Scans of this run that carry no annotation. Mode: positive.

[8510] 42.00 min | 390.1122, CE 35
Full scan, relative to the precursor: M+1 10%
m/z=164.0779; h=38 / m/z=308.0295; h=100 / m/z=349.0337; h=48 / m/z=371.2868; h=42 / m/z=372.2216; h=54 / m/z=374.1376; h=19 / m/z=374.9572; h=61 / m/z=375.9573; h=34 / m/z=380.4565; h=19 / m/z=381.3083; h=34

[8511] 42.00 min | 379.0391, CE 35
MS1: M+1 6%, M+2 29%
m/z=309.9999; h=34 / m/z=310.9925; h=100

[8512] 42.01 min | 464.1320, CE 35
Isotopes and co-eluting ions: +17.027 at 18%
m/z=193.0506; h=27 / m/z=194.0440; h=48 / m/z=195.1103; h=100 / m/z=196.0909; h=17 / m/z=208.1081; h=45 / m/z=209.1128; h=96 / m/z=209.9878; h=16 / m/z=436.2243; h=16 / m/z=445.2096; h=39 / m/z=446.4593; h=40

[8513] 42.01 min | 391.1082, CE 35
m/z=165.1226; h=53 / m/z=341.2497; h=35 / m/z=344.0440; h=27 / m/z=349.9553; h=27 / m/z=362.4129; h=33 / m/z=372.4037; h=100 / m/z=373.1606; h=66 / m/z=374.9832; h=84 / m/z=376.0156; h=71 / m/z=379.8445; h=37

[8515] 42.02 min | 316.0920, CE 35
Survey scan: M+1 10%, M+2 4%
m/z=175.2209; h=20 / m/z=250.0352; h=22 / m/z=255.0231; h=21 / m/z=261.0450; h=100 / m/z=274.2777; h=20 / m/z=280.1884; h=20 / m/z=288.0171; h=47 / m/z=290.9926; h=20 / m/z=298.2463; h=69 / m/z=306.9971; h=94

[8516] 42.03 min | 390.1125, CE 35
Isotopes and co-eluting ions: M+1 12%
m/z=298.0475; h=62 / m/z=308.0171; h=100 / m/z=322.1325; h=62 / m/z=344.1658; h=28 / m/z=349.1085; h=50 / m/z=371.4318; h=27 / m/z=372.3609; h=74 / m/z=374.9648; h=36 / m/z=376.0297; h=47 / m/z=380.8109; h=37

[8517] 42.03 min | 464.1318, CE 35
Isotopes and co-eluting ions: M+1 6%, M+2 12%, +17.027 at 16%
m/z=193.0641; h=23 / m/z=194.1320; h=24 / m/z=195.0390; h=100 / m/z=208.0768; h=15 / m/z=209.0815; h=82 / m/z=210.9841; h=13 / m/z=226.1834; h=14 / m/z=422.9580; h=20 / m/z=445.3817; h=25 / m/z=446.4097; h=42

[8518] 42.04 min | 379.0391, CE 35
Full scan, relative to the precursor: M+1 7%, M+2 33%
m/z=309.9822; h=34 / m/z=310.9830; h=100

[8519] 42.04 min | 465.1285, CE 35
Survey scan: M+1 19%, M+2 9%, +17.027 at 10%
m/z=195.0717; h=36 / m/z=196.0269; h=26 / m/z=209.1213; h=23 / m/z=383.8767; h=24 / m/z=419.0687; h=28 / m/z=423.9345; h=70 / m/z=433.1775; h=30 / m/z=446.3469; h=100 / m/z=447.2823; h=71 / m/z=448.8701; h=45

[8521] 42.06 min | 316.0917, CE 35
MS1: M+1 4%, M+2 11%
m/z=260.9107; h=37 / m/z=273.2662; h=7 / m/z=279.0340; h=8 / m/z=286.0231; h=6 / m/z=287.2376; h=19 / m/z=288.2268; h=16 / m/z=294.1254; h=6 / m/z=297.3671; h=100 / m/z=308.7502; h=8 / m/z=312.9010; h=7

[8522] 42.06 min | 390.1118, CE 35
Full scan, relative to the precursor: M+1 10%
m/z=164.0004; h=27 / m/z=165.1519; h=40 / m/z=191.1450; h=18 / m/z=308.0825; h=100 / m/z=344.0156; h=19 / m/z=346.8872; h=18 / m/z=349.0471; h=89 / m/z=354.7036; h=24 / m/z=372.4566; h=82 / m/z=376.0152; h=23

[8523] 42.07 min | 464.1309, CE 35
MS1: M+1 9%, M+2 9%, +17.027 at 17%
m/z=192.9926; h=36 / m/z=194.1475; h=47 / m/z=195.1107; h=100 / m/z=196.1873; h=19 / m/z=208.0879; h=29 / m/z=209.0178; h=95 / m/z=210.9560; h=18 / m/z=445.2996; h=17 / m/z=446.2589; h=40 / m/z=449.0622; h=19

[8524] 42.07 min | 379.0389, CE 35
m/z=310.1203; h=41 / m/z=311.0332; h=100

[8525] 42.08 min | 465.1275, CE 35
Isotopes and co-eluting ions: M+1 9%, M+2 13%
m/z=195.1013; h=32 / m/z=209.0792; h=19 / m/z=210.1542; h=22 / m/z=334.7488; h=16 / m/z=408.8213; h=21 / m/z=419.0569; h=31 / m/z=429.3256; h=19 / m/z=446.7366; h=100 / m/z=447.3875; h=29 / m/z=449.0104; h=22

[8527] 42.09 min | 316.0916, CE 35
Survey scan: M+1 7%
m/z=177.1898; h=16 / m/z=255.2148; h=19 / m/z=260.9655; h=100 / m/z=271.0222; h=39 / m/z=273.0020; h=83 / m/z=274.0143; h=19 / m/z=283.3364; h=29 / m/z=286.8365; h=33 / m/z=298.3255; h=67 / m/z=307.3827; h=35

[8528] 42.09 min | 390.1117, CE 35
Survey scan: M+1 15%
m/z=137.0342; h=21 / m/z=164.0371; h=24 / m/z=307.9667; h=100 / m/z=346.1418; h=21 / m/z=349.0190; h=76 / m/z=362.3608; h=18 / m/z=371.3185; h=48 / m/z=372.4010; h=54 / m/z=374.8712; h=45 / m/z=375.9985; h=28

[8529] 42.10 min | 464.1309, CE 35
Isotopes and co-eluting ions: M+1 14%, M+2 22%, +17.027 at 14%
m/z=194.0887; h=22 / m/z=195.0271; h=100 / m/z=196.1248; h=20 / m/z=207.0710; h=21 / m/z=208.1302; h=35 / m/z=209.1377; h=55 / m/z=210.1916; h=14 / m/z=211.0204; h=17 / m/z=445.3883; h=46 / m/z=446.4294; h=19

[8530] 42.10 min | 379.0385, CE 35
m/z=309.9735; h=35 / m/z=310.9336; h=100

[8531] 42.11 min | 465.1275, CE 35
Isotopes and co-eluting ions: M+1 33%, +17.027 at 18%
m/z=195.1114; h=33 / m/z=196.0167; h=29 / m/z=334.7995; h=33 / m/z=419.1336; h=36 / m/z=423.8969; h=38 / m/z=433.7064; h=30 / m/z=434.9512; h=26 / m/z=446.2040; h=40 / m/z=447.2707; h=100 / m/z=455.9526; h=29

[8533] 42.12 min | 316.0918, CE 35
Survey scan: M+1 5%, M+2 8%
m/z=255.1484; h=14 / m/z=260.8847; h=93 / m/z=265.1678; h=18 / m/z=271.9129; h=19 / m/z=273.3007; h=25 / m/z=275.1385; h=16 / m/z=297.3534; h=100 / m/z=298.0670; h=62 / m/z=300.0789; h=30 / m/z=307.3788; h=19

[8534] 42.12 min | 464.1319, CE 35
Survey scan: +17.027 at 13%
m/z=193.0105; h=27 / m/z=194.0536; h=33 / m/z=194.9377; h=100 / m/z=208.1192; h=29 / m/z=209.0421; h=74 / m/z=210.1135; h=17 / m/z=211.0945; h=13 / m/z=226.9945; h=11 / m/z=445.1759; h=45 / m/z=446.0791; h=42

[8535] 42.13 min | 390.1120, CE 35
m/z=137.0403; h=30 / m/z=165.1033; h=30 / m/z=308.1298; h=100 / m/z=322.0377; h=34 / m/z=346.1666; h=44 / m/z=371.2560; h=34 / m/z=372.2856; h=87 / m/z=374.4419; h=32 / m/z=375.9750; h=43 / m/z=380.8984; h=30

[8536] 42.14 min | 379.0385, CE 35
m/z=309.9625; h=34 / m/z=310.9550; h=100

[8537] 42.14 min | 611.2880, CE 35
m/z=195.1028; h=14 / m/z=366.3112; h=11 / m/z=397.2261; h=43 / m/z=398.2058; h=100 / m/z=399.2809; h=16 / m/z=437.1655; h=11 / m/z=448.1832; h=45 / m/z=449.2039; h=98 / m/z=450.2954; h=18 / m/z=578.2269; h=32

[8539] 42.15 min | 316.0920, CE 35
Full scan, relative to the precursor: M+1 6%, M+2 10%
m/z=212.2558; h=10 / m/z=233.2748; h=9 / m/z=247.7539; h=12 / m/z=259.0722; h=11 / m/z=260.8339; h=63 / m/z=279.1785; h=10 / m/z=288.1412; h=27 / m/z=297.3494; h=100 / m/z=298.1581; h=28 / m/z=300.3414; h=14

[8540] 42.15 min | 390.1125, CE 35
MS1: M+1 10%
m/z=164.9494; h=18 / m/z=288.9540; h=11 / m/z=307.9810; h=100 / m/z=322.0272; h=21 / m/z=332.7659; h=12 / m/z=344.0034; h=17 / m/z=371.2721; h=28 / m/z=372.2535; h=60 / m/z=375.1627; h=14 / m/z=381.1843; h=19

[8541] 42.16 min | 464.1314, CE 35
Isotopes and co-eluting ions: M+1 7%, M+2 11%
m/z=193.1588; h=20 / m/z=194.1251; h=26 / m/z=195.0431; h=100 / m/z=196.1302; h=20 / m/z=208.1442; h=28 / m/z=209.0149; h=85 / m/z=423.0034; h=27 / m/z=438.9884; h=13 / m/z=445.3741; h=35 / m/z=446.3596; h=55

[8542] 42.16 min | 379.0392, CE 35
m/z=309.9895; h=35 / m/z=310.9564; h=100

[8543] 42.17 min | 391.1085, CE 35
m/z=333.0907; h=28 / m/z=334.9684; h=56 / m/z=336.9808; h=34 / m/z=347.3601; h=48 / m/z=349.9193; h=62 / m/z=353.1233; h=51 / m/z=372.3159; h=85 / m/z=373.2194; h=100 / m/z=374.8444; h=43 / m/z=375.9026; h=59

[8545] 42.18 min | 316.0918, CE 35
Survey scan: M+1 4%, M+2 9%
m/z=261.0058; h=100 / m/z=271.9425; h=22 / m/z=272.8278; h=39 / m/z=279.1813; h=28 / m/z=287.7702; h=35 / m/z=290.1195; h=19 / m/z=294.8849; h=39 / m/z=298.2458; h=67 / m/z=301.9330; h=22 / m/z=308.7209; h=23

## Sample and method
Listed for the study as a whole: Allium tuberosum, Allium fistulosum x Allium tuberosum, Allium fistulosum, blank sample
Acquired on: LTQ-FT (Thermo Fisher Scientific)
Run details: tissue: leaf; cultivar: Nissatonegi; organism: Allium fistulosum
Project: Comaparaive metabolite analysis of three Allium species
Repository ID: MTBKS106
